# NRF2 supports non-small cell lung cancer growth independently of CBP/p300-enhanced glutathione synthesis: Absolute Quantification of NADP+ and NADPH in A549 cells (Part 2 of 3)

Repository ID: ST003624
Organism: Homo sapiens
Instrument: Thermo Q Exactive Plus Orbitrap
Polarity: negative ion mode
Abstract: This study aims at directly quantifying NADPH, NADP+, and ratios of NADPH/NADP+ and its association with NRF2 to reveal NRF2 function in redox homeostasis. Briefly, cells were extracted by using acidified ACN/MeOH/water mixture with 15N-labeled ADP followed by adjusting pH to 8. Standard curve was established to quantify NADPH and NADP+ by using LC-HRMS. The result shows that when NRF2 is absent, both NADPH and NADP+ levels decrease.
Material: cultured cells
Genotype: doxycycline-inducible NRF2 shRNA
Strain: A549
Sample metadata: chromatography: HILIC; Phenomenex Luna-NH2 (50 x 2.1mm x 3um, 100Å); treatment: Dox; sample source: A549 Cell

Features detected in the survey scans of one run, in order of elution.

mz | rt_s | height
80.965 | 104 | 7.8e4
133.992 | 105 | 6.3e4
136.937 | 105 | 3.6e5
173.108 | 105 | 9.6e4
76.970 | 106 | 3.4e5
124.002 | 106 | 2.3e5
105.046 | 106 | 1.1e5
112.986 | 106 | 4.4e5
387.027 | 106 | 8.0e4
175.043 | 106 | 1.7e6
157.054 | 106 | 6.8e4
305.023 | 107 | 4.1e5
167.021 | 107 | 2.2e5
291.008 | 107 | 1.5e5
132.982 | 107 | 1.0e6
228.151 | 107 | 9.6e4
217.023 | 107 | 7.6e4
84.951 | 107 | 1.1e6
172.101 | 107 | 7.3e4
172.081 | 108 | 3.1e5
216.978 | 108 | 6.6e4
84.951 | 108 | 1.1e6
285.994 | 108 | 1.5e5
382.968 | 109 | 8.7e4
314.981 | 109 | 6.4e5
396.983 | 109 | 2.4e5
270.975 | 109 | 1.7e5
227.202 | 109 | 1.2e5
135.972 | 110 | 8.4e5
116.929 | 110 | 1.3e5
204.991 | 110 | 1.6e5
90.972 | 110 | 1.6e5
478.987 | 111 | 1.2e5
472.970 | 111 | 1.1e5
176.997 | 111 | 9.2e4
216.971 | 111 | 6.5e4
284.991 | 111 | 1.5e6
188.972 | 111 | 7.0e5
83.025 | 111 | 3.3e5
206.980 | 111 | 2.8e5
217.017 | 111 | 2.8e5
300.965 | 111 | 1.6e5
216.986 | 111 | 1.4e5
448.997 | 111 | 1.4e5
554.973 | 111 | 7.6e4
126.906 | 111 | 7.4e4
219.007 | 111 | 1.2e6
375.996 | 111 | 4.8e5
366.994 | 111 | 3.6e5
178.986 | 111 | 1.8e5
192.959 | 111 | 8.6e4
315.983 | 111 | 6.6e4
381.010 | 112 | 1.4e6
218.999 | 112 | 7.1e5
442.980 | 112 | 2.7e5
68.996 | 112 | 1.9e5
332.982 | 112 | 1.7e5
614.986 | 112 | 1.3e5
216.967 | 112 | 6.2e4
94.981 | 112 | 1.0e6
538.999 | 112 | 2.8e5
219.999 | 112 | 1.6e5
361.981 | 112 | 1.1e5
346.961 | 112 | 1.0e5
158.073 | 112 | 6.1e4
224.993 | 113 | 2.1e5
175.996 | 113 | 3.7e5
199.171 | 113 | 1.0e5
524.983 | 113 | 9.9e4
378.986 | 114 | 2.3e5
220.011 | 114 | 8.9e4
174.985 | 114 | 6.8e4
84.951 | 114 | 1.1e6
360.977 | 114 | 9.8e5
160.977 | 114 | 5.3e5
73.030 | 114 | 5.0e5
621.003 | 114 | 1.1e5
376.998 | 114 | 9.9e4
132.982 | 114 | 1.4e6
463.013 | 114 | 3.9e5
115.040 | 114 | 1.6e5
202.998 | 114 | 8.5e4
172.082 | 114 | 2.5e5
496.988 | 114 | 1.2e5
202.979 | 114 | 8.0e4
80.917 | 115 | 6.8e4
456.996 | 115 | 1.1e6
76.970 | 115 | 3.5e5
532.982 | 115 | 1.8e5
176.989 | 115 | 7.2e4
65.015 | 115 | 1.6e6
382.013 | 115 | 1.5e5
199.988 | 115 | 1.4e5
130.088 | 115 | 1.2e5
202.996 | 115 | 7.9e4
217.020 | 116 | 1.6e5
638.946 | 116 | 6.2e4
84.951 | 116 | 1.1e6
121.030 | 117 | 2.3e5
76.970 | 117 | 3.6e5
